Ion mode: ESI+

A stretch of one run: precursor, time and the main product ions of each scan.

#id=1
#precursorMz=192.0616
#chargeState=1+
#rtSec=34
#m/z (Th)	abundance [%]
82.014	3.6
86.992	3.4
100.024	14.1
105.003	6.2
110.008	11.8
118.035	3.8
128.019	100.0
132.902	3.5
146.029	15.5
151.035	7.3

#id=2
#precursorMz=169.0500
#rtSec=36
#m/z (Th)	abundance [%]
82.014	4.0
86.992	4.4
100.024	17.8
105.003	7.8
110.008	9.7
118.035	9.2
128.019	100.0
136.045	2.1
146.029	26.9
151.035	6.2

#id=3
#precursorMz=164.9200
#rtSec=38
#m/z (Th)	abundance [%]
82.014	7.9
83.014	14.4
100.024	40.4
101.025	100.0
118.035	13.7
119.036	36.8
120.080	2.2
123.040	3.5
124.041	9.6
142.035	9.8
142.052	4.5
147.091	11.0
164.920	91.3

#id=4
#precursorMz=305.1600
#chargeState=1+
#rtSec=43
#m/z (Th)	abundance [%]
80.948	100.0
82.945	36.6
84.960	16.5
90.976	8.7
164.920	10.3
222.900	11.7
226.929	21.9
240.911	30.1
258.928	51.1
273.093	29.0
273.123	9.9
276.938	14.7
281.944	10.9
287.139	12.4

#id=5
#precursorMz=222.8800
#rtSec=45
#m/z (Th)	abundance [%]
164.920	100.0
205.097	2.7
205.133	2.9
208.954	2.4

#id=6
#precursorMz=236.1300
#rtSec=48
#m/z (Th)	abundance [%]
117.054	3.4
120.956	3.3
159.065	100.0
180.982	2.4
194.924	2.4
198.992	2.3
218.081	2.4
218.118	2.6
236.128	40.4

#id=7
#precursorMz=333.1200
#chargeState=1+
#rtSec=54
#m/z (Th)	abundance [%]
161.095	2.3
205.086	2.5
217.104	5.0
258.927	2.5
275.109	100.0
287.106	2.6
289.117	2.8
289.151	3.0
298.098	2.9
315.097	8.6
315.134	6.6
316.114	2.3

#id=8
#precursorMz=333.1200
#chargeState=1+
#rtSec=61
#m/z (Th)	abundance [%]
95.049	2.4
125.060	3.5
128.070	2.2
149.060	2.3
163.075	2.2
187.058	3.9
205.085	2.4
261.109	2.2
275.109	100.0
287.105	4.5
289.117	5.4
298.098	6.1
315.099	10.1
315.131	9.9

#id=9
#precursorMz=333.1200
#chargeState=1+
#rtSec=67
#m/z (Th)	abundance [%]
137.060	3.0
152.070	5.1
179.070	3.0
217.104	5.0
275.109	100.0
280.086	6.1
287.106	6.7
287.136	3.4
289.117	5.2
289.153	7.7
298.097	7.4
301.115	4.9
315.097	10.5
315.127	9.0

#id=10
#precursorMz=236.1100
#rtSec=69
#m/z (Th)	abundance [%]
113.060	2.5
117.054	3.4
159.065	100.0
162.091	2.8
174.127	3.2
176.070	3.3
176.106	8.8
190.085	6.6
190.122	5.5
192.101	5.4
200.106	3.9
201.075	2.6
218.080	15.2
218.117	21.8

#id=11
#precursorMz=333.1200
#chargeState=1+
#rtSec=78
#m/z (Th)	abundance [%]
111.044	3.7
125.060	3.4
140.070	3.8
153.055	3.7
252.091	3.3
270.099	4.7
275.109	100.0
287.104	4.5
289.118	4.4
298.096	12.1
315.097	15.8
315.133	12.3
315.170	4.7
316.114	4.4

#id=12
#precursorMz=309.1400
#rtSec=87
#m/z (Th)	abundance [%]
245.091	7.5
245.128	6.6
247.108	9.9
247.144	6.8
255.076	14.8
263.101	8.9
263.139	11.1
273.086	56.5
273.122	13.9
274.106	5.7
291.097	100.0
291.133	66.1
292.080	10.3
292.120	7.3

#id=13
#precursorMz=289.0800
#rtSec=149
#m/z (Th)	abundance [%]
184.075	9.6
227.081	18.4
231.084	79.4
271.071	100.0

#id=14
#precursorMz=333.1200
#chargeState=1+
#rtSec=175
#m/z (Th)	abundance [%]
95.049	2.8
217.105	3.8
252.095	3.1
270.105	2.6
275.109	100.0
280.088	2.9
280.121	3.2
287.108	4.7
287.140	2.7
298.098	4.5
298.133	3.9
301.117	10.2
315.095	7.1
315.133	7.7

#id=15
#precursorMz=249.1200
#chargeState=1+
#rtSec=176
#m/z (Th)	abundance [%]
188.093	4.0
189.104	2.1
203.119	7.4
216.089	8.4
231.112	100.0
231.150	2.8
249.123	62.1

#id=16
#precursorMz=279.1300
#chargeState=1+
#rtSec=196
#m/z (Th)	abundance [%]
147.091	100.0
163.086	4.8
173.095	4.3
188.107	5.4
203.117	16.2
215.104	4.7
216.101	5.7
233.128	5.1
235.109	4.4
247.107	38.9
261.122	15.4
261.159	6.4
262.107	5.7
279.133	58.4

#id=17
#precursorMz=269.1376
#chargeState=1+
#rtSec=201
#m/z (Th)	abundance [%]
97.065	49.5
109.065	40.3
149.096	41.6
163.075	57.6
177.091	60.8
191.106	46.3
205.085	81.6
205.122	44.1
223.096	100.0
233.116	67.5
251.091	62.5
251.128	63.9
252.122	75.5
269.135	62.2

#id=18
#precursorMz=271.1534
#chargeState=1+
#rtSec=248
#m/z (Th)	abundance [%]
99.044	58.8
109.065	61.4
123.080	84.3
125.096	59.4
133.101	54.8
135.080	63.2
165.091	62.5
193.085	63.7
193.122	64.6
207.101	80.5
217.122	63.0
235.132	100.0
253.104	58.3
253.143	53.5

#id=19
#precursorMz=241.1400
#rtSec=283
#m/z (Th)	abundance [%]
99.044	2.2
135.080	16.1
149.096	2.2
163.075	2.8
163.111	2.2
177.091	3.6
181.086	100.0
183.101	2.9
195.101	10.0
205.122	3.3
223.097	2.7
223.132	3.4

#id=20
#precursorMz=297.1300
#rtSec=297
#m/z (Th)	abundance [%]
99.044	54.3
109.065	58.0
187.111	48.0
191.106	56.4
205.122	56.0
215.107	56.2
219.101	52.6
233.117	100.0
261.112	85.1
261.148	48.1
279.012	48.2
279.122	98.9
279.158	58.8
297.131	60.1

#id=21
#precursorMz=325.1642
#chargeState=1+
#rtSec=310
#m/z (Th)	abundance [%]
95.049	28.7
107.085	36.3
109.065	34.4
123.080	29.3
135.080	29.1
145.101	32.1
159.117	29.3
243.137	40.8
261.147	36.4
271.132	28.7
289.142	56.3
293.230	54.9
307.152	78.3
325.161	100.0

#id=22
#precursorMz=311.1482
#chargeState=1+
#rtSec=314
#m/z (Th)	abundance [%]
123.080	31.3
135.080	35.1
137.096	31.0
159.117	35.2
187.111	53.1
205.122	39.4
215.107	38.3
229.122	35.9
233.117	82.7
247.132	81.2
265.143	91.3
275.127	60.9
293.137	100.0
311.146	50.9

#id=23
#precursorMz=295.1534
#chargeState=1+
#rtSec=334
#m/z (Th)	abundance [%]
107.085	30.6
109.065	32.7
119.085	29.2
123.080	27.1
157.101	26.8
161.096	29.3
189.127	31.8
203.106	27.1
217.122	29.9
231.138	51.0
249.148	29.8
259.132	53.4
277.143	74.1
295.152	100.0

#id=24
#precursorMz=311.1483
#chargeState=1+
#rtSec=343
#m/z (Th)	abundance [%]
99.044	41.3
107.085	41.9
109.065	45.7
127.075	54.3
205.122	40.2
229.122	45.1
233.117	92.3
247.132	78.5
265.143	46.2
275.127	79.3
275.163	46.7
293.137	100.0
293.173	40.4
311.146	59.8

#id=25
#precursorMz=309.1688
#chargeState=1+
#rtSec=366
#m/z (Th)	abundance [%]
99.044	13.6
107.085	13.6
109.065	16.2
121.101	12.7
123.080	16.4
145.101	12.2
157.101	12.9
159.117	13.0
231.137	13.7
245.117	13.8
245.154	19.5
273.148	24.4
291.158	29.3
309.167	100.0

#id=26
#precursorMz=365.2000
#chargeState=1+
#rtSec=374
#m/z (Th)	abundance [%]
93.070	41.1
107.085	53.4
109.065	52.9
133.101	43.3
135.080	48.4
145.101	46.5
157.101	41.4
283.168	56.8
301.142	46.8
301.179	68.5
319.153	54.0
329.174	91.0
347.148	58.9
347.185	100.0

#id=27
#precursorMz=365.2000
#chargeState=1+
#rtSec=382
#m/z (Th)	abundance [%]
107.085	51.3
109.065	47.5
115.075	50.7
119.085	38.8
135.080	39.8
145.101	41.7
161.096	44.1
283.168	62.3
301.179	69.3
311.163	46.1
329.137	47.1
329.174	95.1
347.147	50.2
347.185	100.0

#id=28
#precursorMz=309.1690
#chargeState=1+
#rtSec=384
#m/z (Th)	abundance [%]
85.065	41.4
107.085	38.2
119.085	35.6
133.101	33.8
157.101	34.1
161.096	54.7
231.138	41.8
245.153	56.2
263.164	46.0
273.148	48.8
273.184	36.8
291.158	75.4
291.194	40.9
309.167	100.0

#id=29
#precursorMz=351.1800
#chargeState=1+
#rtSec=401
#m/z (Th)	abundance [%]
93.070	39.8
95.085	36.8
107.085	45.9
119.085	36.0
123.080	38.7
135.080	36.4
159.117	38.7
287.163	50.6
315.158	44.3
315.195	60.4
319.150	51.2
333.168	67.8
333.205	58.6
351.177	100.0

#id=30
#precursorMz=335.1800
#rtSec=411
#m/z (Th)	abundance [%]
91.054	28.7
93.070	31.5
107.085	31.5
109.101	46.6
119.085	36.7
131.085	27.6
133.101	26.6
137.096	28.3
145.101	28.6
271.169	35.3
299.163	30.1
299.200	27.6
317.174	56.7
335.183	100.0

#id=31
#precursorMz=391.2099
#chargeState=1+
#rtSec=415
#m/z (Th)	abundance [%]
149.023	2.3
177.088	100.0
207.099	57.2
253.140	4.0
283.150	20.1
301.160	2.3
373.200	4.4
391.210	55.9

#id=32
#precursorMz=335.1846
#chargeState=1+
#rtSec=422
#m/z (Th)	abundance [%]
93.070	31.7
95.085	29.0
105.070	30.5
107.085	34.7
119.085	36.0
133.101	29.3
147.117	29.7
151.111	34.6
271.169	40.6
299.163	32.7
299.200	35.9
317.174	58.4
317.211	38.4
335.182	100.0

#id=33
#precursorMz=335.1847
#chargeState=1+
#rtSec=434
#m/z (Th)	abundance [%]
93.070	29.2
95.085	28.1
105.070	28.2
107.085	35.9
119.085	33.2
121.101	28.5
125.096	27.3
133.101	30.1
145.101	30.8
271.169	36.9
299.163	34.3
317.174	49.9
317.210	34.7
335.183	100.0

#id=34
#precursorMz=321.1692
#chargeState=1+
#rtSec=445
#m/z (Th)	abundance [%]
95.085	19.8
107.085	29.5
109.101	19.9
119.085	23.4
121.101	20.7
133.101	23.2
145.101	18.6
159.116	20.4
257.153	28.7
275.163	23.4
285.148	21.7
303.158	40.4
303.194	32.3
321.167	100.0

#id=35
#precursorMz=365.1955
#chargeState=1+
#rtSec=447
#m/z (Th)	abundance [%]
93.070	27.8
95.085	28.6
107.085	33.7
119.085	31.2
121.101	29.1
145.101	26.8
159.116	28.0
283.168	36.4
284.172	30.2
301.179	42.5
329.174	53.4
330.177	30.6
347.184	81.3
365.193	100.0

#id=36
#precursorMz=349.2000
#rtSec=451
#m/z (Th)	abundance [%]
95.085	25.7
107.085	30.0
109.101	20.6
145.101	21.1
159.117	21.9
171.116	34.7
185.132	22.9
257.189	68.6
285.184	55.6
303.194	24.0
313.179	36.2
331.152	20.8
331.190	81.0
349.198	100.0

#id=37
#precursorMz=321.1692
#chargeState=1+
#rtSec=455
#m/z (Th)	abundance [%]
95.085	25.3
107.085	32.1
109.101	24.4
119.085	23.6
121.101	25.5
145.101	26.9
191.106	25.9
257.153	29.3
275.164	25.5
285.148	24.7
285.184	29.3
303.158	42.0
303.194	37.5
321.167	100.0

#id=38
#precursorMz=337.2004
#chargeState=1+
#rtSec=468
#m/z (Th)	abundance [%]
93.070	43.5
95.085	50.6
107.085	50.9
109.101	49.0
119.085	56.7
121.101	48.2
127.112	51.9
133.101	46.6
145.101	46.1
147.116	45.4
273.184	55.6
301.179	56.7
319.189	63.6
337.198	100.0

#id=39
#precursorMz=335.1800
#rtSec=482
#m/z (Th)	abundance [%]
93.070	34.5
95.085	47.1
107.085	48.7
109.101	36.8
119.085	45.3
121.101	39.6
133.101	39.2
159.117	39.5
271.169	41.9
289.179	36.5
299.200	48.1
317.174	62.1
317.211	68.4
335.182	100.0

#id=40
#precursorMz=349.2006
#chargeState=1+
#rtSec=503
#m/z (Th)	abundance [%]
95.085	21.6
105.070	20.9
107.085	26.5
119.085	24.4
121.101	20.9
159.116	20.6
201.127	30.7
213.127	43.4
231.137	29.7
285.184	41.6
303.194	28.2
313.179	34.7
331.190	64.8
349.198	100.0

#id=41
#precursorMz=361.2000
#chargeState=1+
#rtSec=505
#m/z (Th)	abundance [%]
81.070	17.1
95.085	18.5
99.044	15.9
105.070	13.7
107.085	19.6
109.101	15.8
119.085	15.1
145.101	16.3
159.117	15.4
171.116	66.9
173.132	26.3
297.185	26.9
343.190	34.3
361.198	100.0

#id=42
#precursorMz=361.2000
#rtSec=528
#m/z (Th)	abundance [%]
81.070	13.5
95.085	13.1
107.085	14.0
109.101	10.8
119.085	12.4
121.101	12.5
145.101	12.7
147.116	10.9
159.116	11.4
297.184	11.1
325.178	12.5
343.189	23.3
343.226	11.6
361.197	100.0

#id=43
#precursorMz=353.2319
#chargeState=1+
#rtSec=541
#m/z (Th)	abundance [%]
95.085	36.0
107.085	43.5
109.101	51.1
119.085	33.9
121.101	42.6
123.080	36.5
123.117	35.4
171.101	84.9
183.101	43.1
217.158	97.7
317.210	73.2
321.015	53.0
335.223	51.2
353.228	100.0

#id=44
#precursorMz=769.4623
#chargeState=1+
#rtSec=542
#m/z (Th)	abundance [%]
93.070	0.9
98.984	0.8
107.085	0.7
119.086	0.8
177.092	1.0
375.214	1.1
531.595	0.7
655.405	0.8
673.420	2.6
691.430	10.3
709.441	25.7
751.455	2.8
764.600	0.8
769.463	100.0

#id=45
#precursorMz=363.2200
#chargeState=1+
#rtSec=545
#m/z (Th)	abundance [%]
81.070	58.6
93.070	49.5
95.085	67.6
107.085	65.5
109.101	66.3
119.085	68.2
121.101	57.2
133.101	49.9
157.101	52.1
159.117	59.2
299.200	50.3
327.194	52.3
345.204	100.0
345.243	53.7

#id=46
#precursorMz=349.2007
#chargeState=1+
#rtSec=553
#m/z (Th)	abundance [%]
95.085	28.8
105.070	24.1
107.085	47.6
109.101	26.5
119.085	33.6
133.101	25.0
271.169	24.4
285.184	30.6
313.179	27.8
314.183	23.3
331.189	45.4
331.227	25.2
332.194	28.3
349.197	100.0

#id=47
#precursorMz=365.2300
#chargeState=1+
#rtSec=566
#m/z (Th)	abundance [%]
81.070	71.9
93.070	56.2
95.085	100.0
105.070	70.2
107.085	80.5
109.101	68.6
119.085	73.0
121.101	56.4
123.080	51.5
133.101	72.5
145.101	56.9
159.116	67.8
329.210	61.0
347.219	57.8

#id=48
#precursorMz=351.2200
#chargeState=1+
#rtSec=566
#m/z (Th)	abundance [%]
81.070	66.0
93.070	64.1
95.085	94.1
107.085	100.0
109.101	77.9
119.085	74.2
121.101	74.2
133.101	67.7
145.101	63.2
147.117	58.9
159.117	53.1
287.200	68.9
315.194	73.2
333.202	85.3

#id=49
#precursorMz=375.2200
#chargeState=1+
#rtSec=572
#m/z (Th)	abundance [%]
81.070	69.0
93.070	69.9
95.049	64.4
95.085	97.8
105.070	56.6
107.085	70.3
109.101	82.6
119.085	64.4
121.101	66.6
133.101	71.5
145.101	52.8
159.116	57.9
339.195	62.5
357.205	100.0

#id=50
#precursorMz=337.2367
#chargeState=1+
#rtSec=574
#m/z (Th)	abundance [%]
81.070	35.8
93.070	30.6
95.085	44.2
107.085	47.7
109.101	45.1
119.085	35.0
121.101	44.4
133.101	28.5
135.116	31.6
145.101	31.9
159.117	26.8
301.215	50.9
319.224	40.8
337.233	100.0

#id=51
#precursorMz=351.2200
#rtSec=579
#m/z (Th)	abundance [%]
81.070	72.1
95.085	91.1
105.070	67.6
107.085	100.0
109.101	61.5
119.085	82.5
121.101	68.8
133.101	62.0
145.101	67.1
173.132	68.6
287.200	77.4
288.204	60.9
315.194	97.1
333.203	86.0

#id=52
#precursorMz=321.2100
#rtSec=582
#m/z (Th)	abundance [%]
81.070	78.4
93.070	82.4
95.085	88.1
105.070	67.1
107.085	95.3
109.101	86.5
119.085	97.8
121.101	94.9
125.096	68.2
135.116	66.2
145.101	89.7
147.117	87.9
303.194	100.0
303.231	66.4

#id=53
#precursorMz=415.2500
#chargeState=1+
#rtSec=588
#m/z (Th)	abundance [%]
81.070	19.7
93.070	13.8
95.085	22.0
105.070	17.0
107.085	23.6
109.065	13.3
109.101	22.7
119.085	20.0
121.101	21.3
133.101	15.7
145.101	12.8
159.117	13.2
397.235	20.7
415.247	100.0

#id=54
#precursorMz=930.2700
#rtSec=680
#m/z (Th)	abundance [%]
91.057	100.0
93.054	26.2
285.008	14.6
286.009	22.6
287.006	27.8
301.059	47.5
355.068	12.1
357.067	59.9
358.068	31.4
359.066	32.0
361.026	33.7
362.027	12.8
363.024	30.1
656.332	13.5

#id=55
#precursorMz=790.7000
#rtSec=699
#m/z (Th)	abundance [%]
81.070	2.8
95.085	3.4
209.201	2.9
210.185	100.0
226.180	3.5
227.212	24.1
333.241	2.4
334.246	2.5
417.346	2.3
418.332	2.3
435.355	3.5
453.368	10.2
530.492	3.3
547.519	11.4

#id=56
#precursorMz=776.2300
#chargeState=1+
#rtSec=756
#m/z (Th)	abundance [%]
91.057	67.3
149.045	13.6
167.055	28.3
223.063	32.6
225.042	26.9
268.977	12.3
281.050	10.9
285.009	67.9
299.061	90.0
355.069	100.0
359.028	61.2
371.100	29.3
373.080	9.4
429.088	24.0

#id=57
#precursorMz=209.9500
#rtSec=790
#m/z (Th)	abundance [%]
84.960	47.0
85.963	15.0
86.956	100.0
86.964	55.8
104.966	13.7
122.977	10.5
127.982	15.3
127.991	10.5
145.000	18.1
145.991	31.0
146.003	20.6
146.030	16.1
168.076	12.8
192.102	11.2
